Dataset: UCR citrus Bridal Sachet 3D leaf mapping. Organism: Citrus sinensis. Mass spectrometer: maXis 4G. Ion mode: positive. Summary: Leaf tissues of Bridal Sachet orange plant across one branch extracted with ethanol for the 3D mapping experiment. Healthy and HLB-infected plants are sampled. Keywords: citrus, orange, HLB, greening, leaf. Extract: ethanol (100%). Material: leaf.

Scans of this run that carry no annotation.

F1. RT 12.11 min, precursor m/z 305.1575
90.972;11
212.245;11
263.236;11
303.146;7
303.218;6
305.159;100

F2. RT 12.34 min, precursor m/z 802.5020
89.058;3
215.089;3
243.119;4
287.152;3
375.203;3
463.256;4
551.296;3
569.318;3
669.420;3
729.401;5
730.399;3
798.555;9
799.532;3
802.505;100

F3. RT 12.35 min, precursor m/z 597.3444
89.054;6
116.029;4
279.157;4
290.151;4
297.182;4
483.759;3
493.301;10
494.318;7
538.346;4
567.839;5
577.549;6
593.420;4
595.335;22
597.348;100

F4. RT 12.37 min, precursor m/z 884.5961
89.055;24
115.083;7
133.084;19
188.068;7
211.130;7
233.183;7
277.216;28
278.217;8
713.343;7
713.380;10
713.442;27
714.444;15
867.604;16
884.594;100

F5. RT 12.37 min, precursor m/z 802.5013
87.042;3
188.070;3
199.094;3
243.119;3
419.231;4
551.306;5
567.306;3
669.419;5
729.385;4
798.488;3
798.543;9
799.553;8
800.554;3
802.502;100

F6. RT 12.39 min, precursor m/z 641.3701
80.944;3
82.939;3
163.003;2
181.008;3
283.256;2
285.842;2
317.222;3
336.819;2
424.736;3
486.273;3
507.393;3
519.421;2
639.378;11
641.371;100

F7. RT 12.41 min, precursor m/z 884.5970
89.053;13
133.083;26
167.104;7
175.096;7
199.092;7
233.187;10
277.219;8
278.218;7
551.320;7
713.446;44
714.456;10
715.451;12
867.548;6
884.588;100

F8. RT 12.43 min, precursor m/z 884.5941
89.056;31
133.084;29
147.080;10
165.087;14
177.111;11
233.188;27
277.215;29
713.414;11
713.458;22
714.454;31
714.493;18
715.467;9
757.473;13
884.595;100

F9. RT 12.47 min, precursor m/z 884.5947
87.041;12
89.056;24
90.061;8
107.064;8
133.083;22
177.110;10
233.191;27
277.213;32
713.458;41
714.452;11
757.479;9
867.579;9
868.579;10
884.600;100

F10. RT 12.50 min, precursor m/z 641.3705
81.027;4
156.995;3
184.889;3
203.036;3
298.951;3
331.233;3
433.805;4
446.706;3
456.778;3
497.651;3
623.370;3
637.924;3
639.372;23
641.373;100

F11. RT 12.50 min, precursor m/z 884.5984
87.043;10
89.056;26
133.082;12
147.078;20
165.087;7
233.190;11
235.206;7
277.214;18
375.201;7
713.451;45
714.449;10
715.459;12
867.563;11
884.600;100

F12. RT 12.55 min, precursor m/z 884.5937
89.056;27
133.082;8
147.079;9
175.096;4
177.113;6
233.194;8
233.218;8
277.213;5
342.777;5
713.449;36
714.444;24
758.473;5
818.497;5
884.594;100

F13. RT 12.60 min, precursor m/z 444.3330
87.039;5
89.054;11
121.063;14
133.083;12
147.077;5
165.090;15
177.111;5
233.193;13
277.218;12
315.180;42
316.180;8
427.307;100
428.306;15
444.335;52

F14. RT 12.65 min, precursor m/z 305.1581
166.101;6
184.881;5
232.902;5
303.141;12
305.156;100

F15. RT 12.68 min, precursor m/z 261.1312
200.862;8
261.132;100

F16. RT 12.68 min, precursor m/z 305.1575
158.957;6
166.986;6
232.096;4
305.157;100

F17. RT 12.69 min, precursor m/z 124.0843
122.965;5
123.080;12
123.963;30
124.083;100

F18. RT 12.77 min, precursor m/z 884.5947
89.055;14
121.062;11
131.077;7
133.083;12
233.186;20
277.217;19
626.402;8
669.432;9
675.986;8
713.442;69
714.424;20
715.459;11
868.569;10
884.596;100

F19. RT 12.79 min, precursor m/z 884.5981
87.043;8
89.058;6
121.061;6
133.081;19
175.135;6
233.184;14
277.217;15
278.221;7
353.177;7
713.444;55
714.449;21
715.425;6
867.645;5
884.595;100

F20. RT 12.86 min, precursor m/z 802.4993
89.055;3
199.099;2
215.089;6
235.199;3
321.149;3
375.198;8
523.285;3
551.302;4
669.417;3
730.418;3
761.902;2
798.552;10
799.545;7
802.502;100

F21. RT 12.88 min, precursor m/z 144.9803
80.939;3
121.964;100
122.967;4
123.963;11
131.959;8
133.963;2
144.982;38

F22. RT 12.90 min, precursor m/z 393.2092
85.095;12
90.975;10
391.196;5
393.213;100

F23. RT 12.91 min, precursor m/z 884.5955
87.041;16
89.058;10
133.082;21
177.112;8
233.194;12
243.121;7
277.221;36
311.296;7
713.395;8
713.447;67
714.448;27
867.564;10
868.583;11
884.593;100

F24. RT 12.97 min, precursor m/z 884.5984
89.056;17
121.063;7
133.085;14
165.089;10
177.110;10
233.189;30
259.209;8
375.200;10
669.399;8
713.443;65
714.449;18
867.564;8
879.660;8
884.597;100

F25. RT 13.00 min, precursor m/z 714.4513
199.098;2
200.104;2
215.084;2
216.094;2
218.076;2
243.120;3
246.114;2
287.149;4
463.250;5
625.406;4
641.356;3
710.502;3
711.494;3
714.451;100

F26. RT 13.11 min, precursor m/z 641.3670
140.069;3
230.998;3
236.988;3
319.141;3
409.292;3
425.171;3
500.804;5
581.360;5
610.375;4
623.377;5
638.398;3
639.371;31
639.451;5
641.371;100

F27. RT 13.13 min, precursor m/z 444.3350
89.057;7
121.063;8
133.084;8
165.089;5
177.112;4
209.120;6
233.191;6
277.216;8
315.182;49
316.184;6
427.308;100
428.313;20
444.336;63

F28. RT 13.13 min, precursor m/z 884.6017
89.057;18
133.083;42
147.073;11
149.091;13
233.195;11
235.133;12
237.141;11
277.215;18
278.221;15
587.541;12
667.397;10
713.447;95
714.449;31
884.592;100

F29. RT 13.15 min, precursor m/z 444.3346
89.056;26
121.064;17
133.083;14
165.094;14
209.116;9
227.126;4
233.192;16
277.216;6
278.215;4
315.183;58
316.189;9
427.309;100
428.310;19
444.335;65

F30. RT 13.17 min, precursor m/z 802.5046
155.071;3
199.092;3
262.105;3
269.250;7
331.176;3
375.208;3
419.237;3
781.541;3
798.547;9
798.640;3
799.563;4
800.503;3
800.627;6
802.503;100

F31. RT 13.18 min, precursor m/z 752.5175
87.042;3
89.055;14
121.060;6
133.083;12
163.114;3
165.090;6
177.114;9
231.175;3
233.192;14
277.216;23
278.222;3
735.490;10
736.500;3
752.522;100

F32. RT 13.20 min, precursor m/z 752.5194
89.056;23
121.062;5
133.085;22
165.090;6
177.116;6
209.117;3
233.190;27
234.191;5
243.123;3
277.219;20
278.225;8
735.486;16
736.504;3
752.521;100

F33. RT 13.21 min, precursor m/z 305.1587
132.990;5
172.932;5
192.037;6
194.882;6
212.235;4
286.099;7
303.132;14
305.159;100

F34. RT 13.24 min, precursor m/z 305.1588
161.130;4
190.021;4
212.238;3
303.139;14
305.156;100

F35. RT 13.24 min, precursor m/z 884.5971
87.043;8
89.056;16
127.033;7
133.086;15
147.077;14
233.189;22
259.209;14
277.216;8
284.820;9
713.448;100
714.443;36
757.490;14
867.599;11
884.604;84

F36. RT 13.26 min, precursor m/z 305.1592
91.049;4
222.863;4
303.142;21
303.293;5
305.159;100

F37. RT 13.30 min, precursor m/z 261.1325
194.007;12
261.131;100

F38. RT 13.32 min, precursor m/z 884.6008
89.056;30
133.083;16
148.081;8
165.094;8
177.112;9
184.883;8
233.188;15
277.220;26
299.174;11
625.422;7
713.451;80
714.456;36
715.445;9
884.595;100

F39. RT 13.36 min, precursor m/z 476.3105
87.037;18
88.044;19
133.082;45
168.104;18
177.107;17
233.189;24
254.145;18
315.184;19
411.230;28
459.271;20
465.318;31
467.284;29
473.367;23
476.313;100

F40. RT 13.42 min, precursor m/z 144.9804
105.956;4
121.965;100
122.969;4
123.963;19
131.961;14
133.956;7
144.980;74

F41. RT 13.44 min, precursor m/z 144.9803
103.954;4
121.964;100
122.970;7
123.931;2
123.962;14
131.961;24
133.964;9
144.980;77

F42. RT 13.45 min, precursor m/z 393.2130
158.961;9
184.885;3
190.901;3
209.911;2
223.115;3
226.956;11
227.949;3
364.186;4
391.195;8
391.243;6
391.287;2
393.213;100

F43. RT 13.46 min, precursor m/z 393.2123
90.976;6
247.093;4
321.141;4
374.254;3
391.192;5
391.245;5
393.213;100

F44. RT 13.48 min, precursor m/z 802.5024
155.071;4
199.093;4
215.091;6
243.121;3
279.222;3
479.240;3
581.373;3
669.418;6
670.440;3
729.414;4
798.548;7
799.528;4
800.511;3
802.505;100

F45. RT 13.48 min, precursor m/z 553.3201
117.089;4
133.088;5
171.061;4
242.852;5
385.186;6
472.258;5
483.237;7
493.320;5
516.794;5
550.624;12
550.837;6
551.314;29
551.631;10
553.314;100

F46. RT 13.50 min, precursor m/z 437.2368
163.013;5
184.892;12
199.215;5
205.125;4
209.039;5
213.109;5
268.082;4
298.987;4
317.213;4
372.207;6
434.262;4
434.763;6
435.254;5
437.241;100

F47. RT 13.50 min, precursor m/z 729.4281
172.084;3
177.126;3
226.952;3
463.283;3
522.308;3
566.335;4
572.785;3
610.897;4
669.422;13
670.422;4
725.850;3
726.524;3
727.429;20
729.423;100

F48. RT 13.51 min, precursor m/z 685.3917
288.189;3
331.212;3
338.825;3
407.290;4
448.250;3
458.702;3
473.862;3
523.313;4
624.480;3
625.398;23
626.362;3
626.400;7
683.416;17
685.402;100

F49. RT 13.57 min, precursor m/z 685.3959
117.085;2
215.974;2
232.098;2
359.018;2
472.945;3
550.769;2
625.415;4
626.415;3
669.282;3
682.429;4
682.505;2
683.105;3
683.401;12
685.398;100

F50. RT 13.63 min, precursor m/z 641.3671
90.974;3
196.988;2
244.174;2
271.204;2
302.709;2
310.176;2
389.775;2
522.876;2
581.324;2
582.370;2
610.347;2
637.631;2
639.373;16
641.371;100

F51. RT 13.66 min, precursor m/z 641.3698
157.076;2
236.996;2
243.844;2
245.096;2
277.084;2
337.364;2
437.232;2
464.339;2
581.365;6
585.325;2
638.413;2
639.272;2
639.371;16
641.371;100

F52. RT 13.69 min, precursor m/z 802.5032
133.085;3
155.067;3
232.095;3
271.147;3
287.149;3
315.181;4
331.176;3
435.218;3
479.272;3
669.420;6
729.407;3
798.551;12
799.554;3
802.503;100

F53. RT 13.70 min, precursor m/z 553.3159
80.943;4
161.088;7
187.044;5
231.072;4
251.164;4
298.353;4
441.852;5
494.326;4
508.739;4
534.339;4
550.627;6
551.317;44
551.636;6
553.318;100

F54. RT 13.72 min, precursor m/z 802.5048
174.049;2
233.192;3
244.168;2
287.148;3
290.139;2
303.145;2
375.196;6
379.764;2
669.416;10
729.406;5
798.550;11
799.570;3
800.648;2
802.505;100

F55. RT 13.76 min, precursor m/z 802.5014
199.096;6
233.187;2
271.156;3
287.146;3
309.192;3
375.202;6
419.230;3
523.274;2
524.277;4
669.431;6
798.547;4
798.568;5
800.603;3
802.503;100

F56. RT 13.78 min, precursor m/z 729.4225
90.973;2
135.117;4
283.263;9
345.025;3
466.177;3
478.844;3
538.011;3
669.422;11
670.421;3
725.844;3
726.588;11
727.389;7
727.423;6
729.425;100

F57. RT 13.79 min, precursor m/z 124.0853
84.048;12
124.086;100

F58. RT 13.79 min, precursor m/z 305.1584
113.064;7
138.917;7
184.888;9
303.147;18
305.160;100

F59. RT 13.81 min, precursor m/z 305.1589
242.828;4
303.139;15
303.170;6
305.158;100

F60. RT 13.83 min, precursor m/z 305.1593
272.148;3
303.150;11
305.159;100

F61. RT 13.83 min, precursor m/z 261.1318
260.196;11
261.135;100

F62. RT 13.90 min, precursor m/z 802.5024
171.066;4
243.115;4
287.149;4
347.172;4
419.230;3
463.250;4
523.265;5
551.309;3
567.299;3
669.410;3
729.401;4
798.545;10
799.550;8
802.502;100

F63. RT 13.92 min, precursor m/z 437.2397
129.991;4
178.117;6
226.951;6
230.993;7
243.910;4
298.974;5
303.038;6
320.990;5
393.339;6
434.258;19
434.755;15
435.219;18
435.268;21
437.241;100

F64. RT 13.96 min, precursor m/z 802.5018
133.087;3
171.060;3
185.077;4
199.092;7
216.101;4
233.192;3
243.119;3
271.152;5
581.377;3
669.420;7
729.422;4
798.549;10
799.551;10
802.504;100

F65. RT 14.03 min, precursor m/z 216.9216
80.943;100
82.941;25
87.973;44
90.969;18

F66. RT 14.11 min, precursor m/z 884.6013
89.055;11
121.064;9
133.080;14
149.095;8
165.090;8
171.060;10
175.095;8
233.191;38
277.225;13
713.447;57
714.444;23
715.433;11
757.470;10
884.598;100

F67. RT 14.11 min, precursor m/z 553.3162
149.948;3
173.100;4
186.125;3
216.922;4
259.071;4
298.341;3
493.314;12
522.807;3
550.374;3
551.269;4
551.324;26
551.363;10
551.637;5
553.320;100

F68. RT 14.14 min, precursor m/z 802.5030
89.054;3
155.065;2
287.141;4
315.182;2
375.204;3
479.253;3
567.312;3
669.388;3
669.427;4
670.418;2
729.410;3
798.552;5
799.572;4
802.505;100

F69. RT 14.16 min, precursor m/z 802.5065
215.089;3
233.190;3
257.135;2
287.145;2
375.202;6
463.246;6
493.328;2
551.319;4
669.413;7
729.419;4
781.535;2
798.554;6
799.559;4
802.504;100

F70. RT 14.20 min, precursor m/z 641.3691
101.068;1
117.085;1
159.139;2
216.921;2
228.958;1
267.183;1
291.204;2
303.094;1
334.942;1
367.285;1
581.367;1
639.228;2
639.382;10
641.371;100

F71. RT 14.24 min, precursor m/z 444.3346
89.056;14
121.063;11
133.085;16
147.081;5
165.090;16
177.117;5
227.131;3
233.191;15
277.219;17
315.181;56
316.181;7
427.308;100
428.310;15
444.336;50

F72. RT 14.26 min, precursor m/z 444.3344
89.055;16
121.062;18
133.083;20
165.089;16
177.110;6
209.121;9
233.189;12
277.216;13
315.181;45
316.190;14
427.308;100
428.312;25
429.313;4
444.335;57

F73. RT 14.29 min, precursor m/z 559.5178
90.973;3
129.988;3
133.080;4
158.956;3
262.172;2
282.177;3
284.811;3
299.202;3
327.196;3
337.145;3
451.233;2
547.330;3
557.751;4
559.521;100

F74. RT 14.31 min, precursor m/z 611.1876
239.088;45
285.010;62
286.011;17
299.067;41
345.962;14
355.072;100
355.116;14
356.076;19
418.999;21
569.609;22
591.354;14
608.379;19
609.366;77
611.187;36

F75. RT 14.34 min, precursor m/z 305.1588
107.962;6
113.067;6
200.012;7
303.144;31
305.157;100

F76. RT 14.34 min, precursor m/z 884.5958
87.042;17
89.055;49
121.059;30
133.083;38
177.107;22
233.194;42
277.197;17
713.447;93
714.480;20
757.458;19
758.466;20
801.501;23
817.468;19
884.594;100

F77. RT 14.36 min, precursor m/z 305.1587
113.059;6
120.988;4
303.114;4
303.145;16
305.159;100

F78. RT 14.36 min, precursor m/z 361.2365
90.974;7
121.060;2
158.962;2
160.032;2
170.964;2
219.124;4
226.950;19
227.041;2
252.872;2
293.056;3
316.001;3
342.246;4
359.221;6
361.238;100

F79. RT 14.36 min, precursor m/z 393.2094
90.974;5
120.984;4
158.960;5
185.890;4
190.899;3
226.948;8
245.078;6
265.962;9
327.021;4
359.157;6
361.256;7
390.973;3
391.194;17
393.213;100

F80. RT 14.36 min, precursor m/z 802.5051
233.193;5
271.156;4
277.214;3
311.298;31
312.303;9
419.228;5
551.311;4
669.421;8
798.552;7
798.642;15
799.567;3
799.640;7
800.654;6
802.505;100

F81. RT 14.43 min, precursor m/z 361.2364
90.973;20
131.076;3
158.960;10
226.955;13
293.072;2
295.893;3
319.305;4
355.321;3
359.227;5
361.240;100

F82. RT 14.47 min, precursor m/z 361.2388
144.081;6
158.964;10
226.954;15
239.149;3
294.943;3
359.099;5
361.236;100

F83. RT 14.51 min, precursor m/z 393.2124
80.942;4
90.976;5
158.967;8
183.207;3
256.946;3
257.903;3
310.215;6
319.132;3
390.729;5
391.186;10
393.215;100

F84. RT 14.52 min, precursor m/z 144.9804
121.964;100
122.967;2
123.962;13
131.960;13
144.980;67

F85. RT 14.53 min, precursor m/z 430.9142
89.058;11
90.973;25
133.079;7
158.960;30
162.991;9
226.951;100
227.951;7
254.147;9
345.196;7
362.922;14
415.260;29
416.276;7
423.771;7
428.234;8

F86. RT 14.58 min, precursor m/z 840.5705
89.055;13
121.063;5
133.084;16
158.963;10
177.111;7
226.952;34
233.190;20
234.199;11
277.219;17
430.918;7
498.902;6
566.889;11
823.536;9
840.575;100

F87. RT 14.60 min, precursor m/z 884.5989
87.041;4
89.057;7
90.974;5
133.085;7
165.090;9
200.961;5
233.188;13
234.194;5
277.227;4
303.218;4
378.853;4
655.362;4
868.583;5
884.597;100

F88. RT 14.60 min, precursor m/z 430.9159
90.973;17
121.062;9
133.084;27
158.963;37
226.951;100
228.947;8
275.245;8
294.932;14
362.930;9
401.264;9
415.253;26
421.767;9
425.242;9
428.231;13

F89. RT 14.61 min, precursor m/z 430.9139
90.974;28
117.086;17
158.961;72
177.116;13
221.140;21
226.951;100
284.181;13
299.162;15
386.963;14
399.251;13
415.259;35
428.232;26
428.733;22
429.346;21

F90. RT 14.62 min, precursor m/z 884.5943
87.041;9
89.056;22
121.062;6
131.069;5
133.083;22
191.105;6
221.137;10
226.950;12
233.187;24
235.134;7
277.220;21
867.576;13
868.565;6
884.598;100

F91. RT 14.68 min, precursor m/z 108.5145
86.986;55
87.004;55
98.010;100
99.941;38
105.014;49
106.032;20
